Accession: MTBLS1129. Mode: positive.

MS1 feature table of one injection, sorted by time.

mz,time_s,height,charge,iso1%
234.943,686,2.6e3,-,-
218.977,686,4.0e3,-,-
165.047,686,4.4e3,-,-
273.951,687,1.0e4,-,-
216.086,687,2.6e3,-,-
129.979,687,3.1e3,-,-
236.939,688,6.1e3,-,-
145.955,688,2.5e3,-,-
247.891,689,3.1e3,-,-
239.966,690,2.5e3,-,-
478.831,690,1.6e4,-,-
77.038,690,1.4e4,-,-
198.941,690,1.2e4,-,-
273.955,690,1.2e4,-,-
188.921,690,1.1e4,-,-
88.023,690,9.4e3,-,-
100.113,690,8.7e3,-,-
280.096,690,6.0e3,-,-
368.850,690,5.0e3,-,-
132.903,690,2.5e3,-,-
229.142,690,2.5e3,-,-
236.942,690,6.0e3,-,-
130.016,692,3.2e3,-,-
248.900,692,2.9e3,-,-
276.899,692,2.5e3,-,-
220.166,693,3.2e3,-,-
185.115,693,5.4e3,-,-
257.979,693,3.9e3,-,-
273.951,694,1.0e4,-,-
126.989,695,3.4e3,-,-
272.933,695,3.4e3,-,-
273.955,695,1.1e4,-,-
241.983,695,2.5e3,-,-
279.910,696,3.5e3,-,-
231.907,696,3.3e3,-,-
219.899,696,3.3e3,-,-
220.166,696,3.3e3,-,-
257.975,697,4.0e3,-,-
307.905,697,3.6e3,-,-
239.969,698,2.7e3,-,-
218.977,698,3.8e3,-,-
272.933,698,3.5e3,-,-
266.882,698,2.7e3,-,-
236.939,699,5.1e3,-,-
220.169,699,3.5e3,-,-
236.942,701,5.4e3,-,-
257.979,701,4.6e3,-,-
247.891,701,2.8e3,-,-
185.559,703,2.6e3,-,-
220.166,703,3.3e3,-,-
216.089,703,2.9e3,-,-
219.896,704,3.2e3,-,-
231.907,705,3.4e3,-,-
220.166,706,3.3e3,-,-
272.936,706,3.1e3,-,-
307.905,707,3.1e3,-,-
241.983,707,2.6e3,-,-
241.979,708,2.8e3,-,-
126.994,708,3.2e3,-,-
231.910,709,3.3e3,-,-
216.089,709,3.2e3,-,-
279.907,709,3.4e3,-,-
162.006,709,3.0e3,-,-
257.975,709,4.3e3,-,-
307.908,711,3.0e3,-,-
218.974,711,3.8e3,-,-
167.549,711,2.9e3,-,-
231.907,711,3.6e3,-,-
220.169,712,3.4e3,-,-
257.979,713,4.7e3,-,-
236.936,714,4.8e3,-,-
220.166,716,3.4e3,-,-
216.083,716,2.7e3,-,-
